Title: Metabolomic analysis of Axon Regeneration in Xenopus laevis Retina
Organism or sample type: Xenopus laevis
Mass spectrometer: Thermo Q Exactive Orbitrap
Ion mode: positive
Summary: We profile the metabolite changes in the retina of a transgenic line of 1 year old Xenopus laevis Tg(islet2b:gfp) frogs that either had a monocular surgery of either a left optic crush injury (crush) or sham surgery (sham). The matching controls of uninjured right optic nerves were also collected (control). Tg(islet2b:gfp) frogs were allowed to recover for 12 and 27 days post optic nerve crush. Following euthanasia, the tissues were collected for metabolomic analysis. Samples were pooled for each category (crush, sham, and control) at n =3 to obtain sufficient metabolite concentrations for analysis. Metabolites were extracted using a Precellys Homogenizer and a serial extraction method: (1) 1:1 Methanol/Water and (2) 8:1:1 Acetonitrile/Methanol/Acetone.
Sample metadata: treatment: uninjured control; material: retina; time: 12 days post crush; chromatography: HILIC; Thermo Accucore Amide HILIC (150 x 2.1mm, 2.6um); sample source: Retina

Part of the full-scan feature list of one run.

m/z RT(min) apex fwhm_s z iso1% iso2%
125.107 13.15 1.0e6 4 - - -
130.159 13.15 1.0e6 4 1 7 -
167.154 13.15 9.9e5 4 1 10 12
97.076 13.15 9.4e5 4 - - -
119.118 13.15 8.9e5 4 - - -
305.157 13.15 8.6e5 4 1 14 -
346.310 13.15 8.5e5 4 1 27 -
371.092 13.15 8.2e5 4 1 31 10
116.107 13.15 8.0e5 4 - - -
146.980 13.15 7.4e5 4 - - -
255.156 13.15 7.4e5 4 - - -
81.045 13.15 7.3e5 3 - - -
155.144 13.15 6.9e5 4 - - -
182.190 13.15 6.9e5 4 1 11 -
74.072 13.15 6.7e5 4 - - -
127.123 13.15 6.2e5 4 - - -
308.243 13.15 6.2e5 4 1 11 -
312.289 13.15 6.0e5 4 1 17 -
280.300 13.15 6.0e5 4 1 22 -
318.279 13.15 5.9e5 4 1 22 27
318.292 13.15 5.8e5 4 1 19 43
330.315 13.15 5.8e5 4 1 35 -
493.313 13.15 5.7e5 4 - - -
226.951 13.15 5.7e5 4 - - -
270.279 13.15 5.6e5 4 1 19 -
576.410 13.15 5.6e5 4 1 35 -
349.183 13.15 5.6e5 4 - - -
537.339 13.15 5.2e5 4 1 31 -
193.133 13.15 5.0e5 4 - - -
302.284 13.15 5.0e5 4 1 22 -
620.436 13.15 4.9e5 4 1 38 -
532.384 13.15 4.9e5 4 1 31 -
387.087 13.15 4.8e5 4 1 20 -
254.284 13.15 4.8e5 4 1 19 -
101.108 13.15 4.7e5 4 - - -
553.313 13.15 4.6e5 4 1 23 -
296.243 13.15 4.5e5 7 1 15 -
123.079 13.15 4.5e5 4 - - -
597.339 13.15 4.4e5 4 1 30 -
108.058 13.15 4.4e5 4 - - -
271.151 13.15 4.4e5 4 - - -
139.123 13.15 4.4e5 4 - - -
240.180 13.15 4.4e5 7 - - -
278.067 13.15 4.3e5 5 - - -
153.139 13.15 4.2e5 4 - - -
664.462 13.15 4.1e5 4 1 35 -
106.112 13.15 3.9e5 5 - - -
85.077 13.15 3.7e5 4 - - -
625.392 13.15 3.7e5 4 1 36 -
90.092 13.15 3.7e5 4 - - -
268.212 13.15 3.7e5 4 - - -
348.326 13.15 3.6e5 4 1 29 -
94.066 13.15 3.6e5 4 - - -
251.185 13.15 3.6e5 4 - - -
141.139 13.15 3.6e5 4 - - -
314.305 13.15 3.4e5 4 1 27 -
581.366 13.15 3.4e5 4 1 42 -
641.366 13.15 3.4e5 4 1 33 -
336.274 13.15 3.3e5 4 1 21 -
449.287 13.15 3.3e5 4 - - -
405.053 13.15 3.3e5 4 1 32 52
495.090 13.15 3.3e5 4 1 25 -
393.209 13.15 3.3e5 4 1 21 -
300.201 13.15 3.3e5 4 - - -
342.336 13.15 3.3e5 4 - - -
479.095 13.15 3.3e5 4 - - -
160.133 13.15 3.0e5 4 - - -
108.081 13.15 3.0e5 4 - - -
344.228 13.15 3.0e5 4 - - -
158.154 13.15 3.0e5 4 - - -
228.268 13.15 3.0e5 4 - - -
685.392 13.15 3.0e5 4 - - -
270.315 13.15 2.9e5 4 - - -
388.254 13.15 2.8e5 4 - - -
74.098 13.15 2.7e5 6 - - -
212.149 13.15 2.7e5 4 - - -
141.102 13.15 2.7e5 4 - - -
341.266 13.15 2.6e5 6 - - -
106.087 13.15 2.6e5 4 - - -
301.075 13.15 2.6e5 6 - - -
488.358 13.15 2.5e5 4 1 43 -
669.418 13.15 2.5e5 4 1 25 -
437.235 13.15 2.5e5 5 - - -
172.169 13.15 2.4e5 4 - - -
409.183 13.15 2.4e5 4 - - -
158.964 13.15 2.4e5 4 - - -
708.489 13.15 2.4e5 4 1 41 -
272.294 13.15 2.4e5 4 - - -
368.425 13.15 2.4e5 5 - - -
116.144 13.15 2.4e5 4 - - -
144.138 13.15 2.3e5 4 - - -
374.341 13.15 2.3e5 4 - - -
155.154 13.15 2.3e5 4 - - -
511.085 13.15 2.3e5 7 - - -
425.287 13.15 2.3e5 4 1 27 -
118.086 13.15 2.2e5 4 - - -
259.151 13.15 2.2e5 4 - - -
326.378 13.15 2.2e5 4 - - -
136.112 13.15 2.2e5 4 - - -
365.157 13.15 2.2e5 4 1 28 -
99.092 13.15 2.1e5 5 - - -
233.201 13.15 2.1e5 5 - - -
122.097 13.15 2.1e5 4 - - -
81.988 13.15 2.1e5 4 - - -
150.128 13.15 2.1e5 4 - - -
342.101 13.15 2.0e5 7 - - -
186.185 13.15 2.0e5 4 - - -
432.280 13.15 2.0e5 4 - - -
509.287 13.15 2.0e5 4 - - -
106.065 13.15 2.0e5 4 - - -
178.123 13.15 2.0e5 6 - - -
327.250 13.15 2.0e5 5 - - -
294.939 13.15 1.9e5 4 - - -
326.253 13.15 1.9e5 4 - - -
169.133 13.15 1.9e5 5 - - -
193.181 13.15 1.9e5 5 - - -
226.012 13.15 1.9e5 5 - - -
195.123 13.15 1.9e5 4 - - -
242.284 13.15 1.8e5 5 - - -
294.279 13.15 1.8e5 6 - - -
200.201 13.15 1.8e5 4 - - -
208.039 13.15 1.7e5 3 - - -
362.926 13.15 1.7e5 5 - - -
329.193 13.15 1.7e5 4 - - -
321.131 13.15 1.7e5 6 - - -
444.331 13.15 1.7e5 5 - - -
168.113 13.15 1.7e5 6 - - -
391.193 13.15 1.7e5 4 - - -
242.925 13.15 1.7e5 5 - - -
328.233 13.15 1.6e5 4 - - -
202.180 13.15 1.6e5 4 - - -
245.136 13.15 1.6e5 4 - - -
117.102 13.15 1.6e5 5 - - -
214.216 13.15 1.6e5 4 - - -
371.240 13.15 1.6e5 5 - - -
74.080 13.15 1.5e5 7 - - -
196.144 13.15 1.5e5 4 - - -
441.176 13.15 1.5e5 7 - - -
91.055 13.15 1.5e5 6 - - -
289.141 13.15 1.5e5 4 - - -
344.295 13.15 1.5e5 5 - - -
128.143 13.15 1.5e5 6 - - -
339.129 13.15 1.5e5 5 - - -
228.232 13.15 1.5e5 6 - - -
405.261 13.15 1.5e5 9 - - -
74.095 13.15 1.5e5 8 - - -
188.164 13.15 1.5e5 4 - - -
752.515 13.15 1.5e5 7 - - -
310.274 13.15 1.5e5 4 - - -
74.094 13.15 1.4e5 7 - - -
389.251 13.15 1.4e5 7 - - -
126.128 13.15 1.4e5 5 - - -
315.178 13.15 1.4e5 4 - - -
205.191 13.15 1.4e5 4 - - -
120.081 13.15 1.4e5 4 - - -
174.149 13.15 1.4e5 7 - - -
380.213 13.15 1.4e5 5 - - -
476.306 13.15 1.4e5 6 - - -
453.209 13.15 1.4e5 4 - - -
110.055 13.15 1.4e5 5 - - -
90.977 13.15 1.3e5 6 - - -
231.120 13.15 1.3e5 4 - - -
729.417 13.15 1.3e5 6 - - -
550.628 13.15 1.3e5 5 - - -
328.320 13.15 1.3e5 5 - - -
174.185 13.15 1.3e5 4 - - -
129.139 13.15 1.3e5 7 - - -
481.262 13.15 1.3e5 4 - - -
312.362 13.15 1.3e5 4 - - -
233.078 13.15 1.3e5 4 - - -
86.096 13.17 4.3e5 7 - - -
79.990 13.25 1.6e6 4 - - -
277.114 13.25 1.6e6 4 1 20 -
313.198 13.25 1.4e6 4 1 14 -
331.209 13.25 1.4e6 4 1 17 -
203.175 13.25 1.4e6 4 1 11 -
337.146 13.25 1.4e6 4 1 23 -
111.092 13.25 1.2e6 4 - - -
132.102 13.25 1.1e6 4 - - -
360.362 13.25 1.1e6 4 1 25 -
125.107 13.25 1.0e6 4 - - -
261.131 13.25 1.0e6 4 - - -
196.206 13.25 1.0e6 4 1 15 -
118.123 13.25 9.6e5 4 - - -
215.125 13.25 9.4e5 4 1 6 -
279.084 13.25 9.3e5 4 1 17 8
296.294 13.25 8.8e5 4 1 18 -
130.159 13.25 8.8e5 4 1 10 -
305.157 13.25 8.8e5 4 - - -
255.156 13.25 7.8e5 4 - - -
346.310 13.25 7.5e5 4 1 27 -
119.118 13.25 7.4e5 4 - - -
103.095 13.25 7.4e5 4 - - -
167.154 13.25 7.3e5 4 - - -
100.112 13.25 7.3e5 4 - - -
127.123 13.25 6.8e5 4 - - -
371.092 13.25 6.7e5 4 1 20 -
182.190 13.25 6.3e5 4 1 14 -
97.076 13.25 6.2e5 4 - - -
95.061 13.25 5.9e5 6 - - -
576.410 13.25 5.7e5 4 1 28 -
312.289 13.25 5.4e5 4 1 23 -
116.107 13.25 5.3e5 4 - - -
114.128 13.25 5.2e5 4 - - -
318.292 13.25 5.1e5 4 - - -
193.133 13.25 5.1e5 4 - - -
296.243 13.25 4.9e5 4 1 11 -
349.183 13.25 4.8e5 4 - - -
493.313 13.25 4.8e5 4 1 26 -
532.384 13.25 4.8e5 4 1 38 -
318.279 13.25 4.7e5 4 - - -
620.436 13.25 4.7e5 4 1 34 -
302.284 13.25 4.6e5 4 1 14 -
240.180 13.25 4.6e5 4 1 14 -
155.144 13.25 4.5e5 4 - - -
271.151 13.25 4.2e5 4 - - -
81.045 13.25 4.2e5 4 - - -
268.211 13.25 4.2e5 4 - - -
251.185 13.25 4.1e5 4 - - -
280.299 13.25 4.1e5 4 1 14 -
308.243 13.25 4.1e5 4 1 20 -
250.201 13.25 4.0e5 4 - - -
393.209 13.25 3.8e5 4 - - -
387.086 13.25 3.7e5 4 1 26 -
330.315 13.25 3.7e5 4 - - -
537.339 13.25 3.7e5 4 - - -
226.951 13.25 3.7e5 4 - - -
139.123 13.25 3.7e5 4 - - -
664.462 13.25 3.6e5 4 1 35 -
597.339 13.25 3.5e5 4 - - -
254.284 13.25 3.4e5 4 - - -
581.365 13.25 3.4e5 4 1 32 -
270.279 13.25 3.4e5 4 - - -
90.092 13.25 3.4e5 5 - - -
278.067 13.25 3.3e5 4 - - -
153.138 13.25 3.3e5 4 - - -
123.079 13.25 3.3e5 5 - - -
341.266 13.25 3.2e5 4 - - -
405.053 13.25 3.2e5 4 1 19 40
625.391 13.25 3.2e5 4 - - -
300.201 13.25 3.1e5 4 - - -
336.274 13.25 3.0e5 4 - - -
553.313 13.25 3.0e5 4 - - -
495.090 13.25 3.0e5 4 1 36 -
342.336 13.25 3.0e5 4 1 23 -
641.365 13.25 2.9e5 4 1 34 -
222.170 13.25 2.9e5 4 - - -
488.357 13.25 2.9e5 4 1 32 -
87.092 13.25 2.9e5 6 - - -
314.305 13.25 2.8e5 4 - - -
348.326 13.25 2.7e5 4 - - -
160.133 13.25 2.7e5 4 - - -
342.101 13.25 2.7e5 4 - - -
101.108 13.25 2.6e5 7 - - -
158.154 13.25 2.6e5 4 - - -
425.287 13.25 2.6e5 4 - - -
212.149 13.25 2.5e5 4 - - -
228.268 13.25 2.5e5 4 - - -
141.138 13.25 2.4e5 4 - - -
344.227 13.25 2.4e5 4 - - -
155.154 13.25 2.4e5 4 - - -
94.066 13.25 2.3e5 7 - - -
449.287 13.25 2.3e5 4 1 43 -
708.488 13.25 2.3e5 4 1 43 -
141.102 13.25 2.3e5 4 - - -
350.166 13.25 2.3e5 4 - - -
374.341 13.25 2.1e5 4 - - -
116.144 13.25 2.1e5 4 - - -
326.253 13.25 2.1e5 4 - - -
685.392 13.25 2.1e5 4 - - -
479.095 13.25 2.1e5 4 1 45 -
144.138 13.25 2.0e5 4 - - -
327.250 13.25 2.0e5 10 - - -
320.294 13.25 2.0e5 4 - - -
270.315 13.25 2.0e5 4 - - -
669.418 13.25 2.0e5 5 - - -
294.279 13.25 2.0e5 4 - - -
326.378 13.25 1.9e5 4 - - -
444.331 13.25 1.9e5 4 - - -
388.253 13.25 1.9e5 4 - - -
368.424 13.25 1.9e5 4 - - -
173.078 13.25 1.9e5 4 - - -
150.128 13.25 1.9e5 4 - - -
272.294 13.25 1.9e5 4 - - -
354.284 13.25 1.8e5 4 - - -
233.201 13.25 1.8e5 4 - - -
437.235 13.25 1.8e5 4 - - -
172.169 13.25 1.8e5 4 - - -
118.086 13.25 1.8e5 4 - - -
329.193 13.25 1.8e5 4 - - -
355.281 13.25 1.7e5 4 - - -
432.280 13.25 1.7e5 4 - - -
108.058 13.25 1.7e5 4 - - -
713.444 13.25 1.6e5 4 - - -
108.081 13.25 1.6e5 4 - - -
85.077 13.25 1.6e5 10 - - -
405.261 13.25 1.5e5 7 - - -
380.213 13.25 1.5e5 4 - - -
391.193 13.25 1.5e5 4 - - -
186.185 13.25 1.5e5 4 - - -
328.232 13.25 1.5e5 4 - - -
409.183 13.25 1.5e5 4 - - -
365.157 13.25 1.5e5 4 - - -
509.287 13.25 1.5e5 4 - - -
511.085 13.25 1.5e5 4 - - -
481.261 13.25 1.4e5 6 - - -
242.247 13.25 1.4e5 4 - - -
205.191 13.25 1.4e5 4 - - -
208.039 13.25 1.4e5 6 - - -
117.102 13.25 1.4e5 4 - - -
242.284 13.25 1.4e5 4 - - -
136.112 13.25 1.3e5 4 - - -
122.097 13.25 1.3e5 4 - - -
472.362 13.25 1.3e5 4 - - -
214.216 13.25 1.3e5 4 - - -
362.926 13.25 1.3e5 4 - - -
268.263 13.25 1.3e5 4 - - -
106.065 13.25 1.3e5 7 - - -
193.181 13.25 1.3e5 4 - - -
389.250 13.25 1.3e5 5 - - -
102.092 13.29 3.2e5 4 - - -
83.061 13.32 1.3e6 4 - - -
146.980 13.32 6.5e5 8 - - -
100.112 13.32 4.2e5 7 - - -
97.076 13.32 3.0e5 4 - - -
81.045 13.32 2.3e5 7 - - -
332.212 13.32 1.5e5 5 - - -
337.146 13.38 1.5e6 4 1 20 -
331.209 13.38 1.4e6 4 - - -
360.362 13.38 1.4e6 4 1 27 -
279.084 13.38 1.4e6 4 1 14 9
296.294 13.38 1.3e6 4 1 20 -
313.198 13.38 1.3e6 4 1 14 -
125.107 13.38 1.1e6 4 1 9 -
118.123 13.38 1.1e6 4 1 6 -
215.125 13.38 1.1e6 4 1 10 -
130.159 13.38 1.1e6 4 1 9 -
261.131 13.38 1.1e6 4 1 15 -
167.154 13.38 1.0e6 4 1 10 14
87.100 13.38 9.7e5 4 - - -
196.206 13.38 9.4e5 4 1 14 -
119.118 13.38 9.3e5 4 - - -
305.157 13.38 9.1e5 4 1 13 -
346.310 13.38 8.8e5 4 1 22 -
155.144 13.38 8.4e5 4 - - -
111.092 13.38 7.6e5 4 - - -
371.092 13.38 7.5e5 4 1 28 -
79.990 13.38 7.4e5 4 - - -
182.190 13.38 7.4e5 4 1 13 -
103.095 13.38 7.0e5 4 - - -
116.107 13.38 7.0e5 4 - - -
312.289 13.38 7.0e5 4 1 21 -
127.123 13.38 7.0e5 4 - - -
255.156 13.38 6.7e5 7 1 16 -
240.180 13.38 6.3e5 4 1 9 -
193.133 13.38 6.3e5 4 1 13 -
139.123 13.38 6.0e5 4 - - -
576.410 13.38 6.0e5 4 1 27 -
296.243 13.38 5.9e5 4 1 16 -
308.243 13.38 5.6e5 4 - - -
280.300 13.38 5.4e5 4 1 13 -
330.315 13.38 5.4e5 4 1 21 -
318.279 13.38 5.3e5 4 1 21 24
493.313 13.38 5.3e5 4 1 19 -
349.183 13.38 5.2e5 4 1 16 -
532.384 13.38 5.1e5 4 1 30 -
318.292 13.38 5.1e5 4 1 15 44
302.284 13.38 5.1e5 4 1 13 -
153.139 13.38 5.1e5 4 - - -
270.279 13.38 4.9e5 4 1 21 -
254.284 13.38 4.8e5 4 1 13 -
226.951 13.38 4.7e5 4 - - -
387.087 13.38 4.6e5 4 1 28 -
114.128 13.38 4.5e5 4 - - -
251.185 13.38 4.4e5 4 - - -
250.201 13.38 4.0e5 4 - - -
537.339 13.38 3.9e5 4 1 29 -
268.212 13.38 3.9e5 4 - - -
664.462 13.38 3.9e5 4 1 33 -
553.313 13.38 3.8e5 4 1 27 -
620.436 13.38 3.7e5 4 1 39 -
597.339 13.38 3.6e5 8 1 41 -
222.170 13.38 3.5e5 4 - - -
158.154 13.38 3.5e5 4 - - -
160.133 13.38 3.5e5 4 - - -
388.254 13.38 3.5e5 4 - - -
495.090 13.38 3.5e5 4 1 34 -
314.305 13.38 3.4e5 4 1 18 -
212.149 13.38 3.4e5 4 - - -
641.365 13.38 3.4e5 4 1 33 -
89.116 13.38 3.3e5 4 - - -
393.209 13.38 3.3e5 4 - - -
336.274 13.38 3.3e5 4 1 16 -
344.228 13.38 3.2e5 4 - - -
155.154 13.38 3.2e5 4 - - -
348.326 13.38 3.2e5 4 1 26 42
141.139 13.38 3.2e5 6 - - -
581.365 13.38 3.2e5 4 - - -
118.086 13.38 3.1e5 4 - - -
300.201 13.38 3.1e5 4 - - -
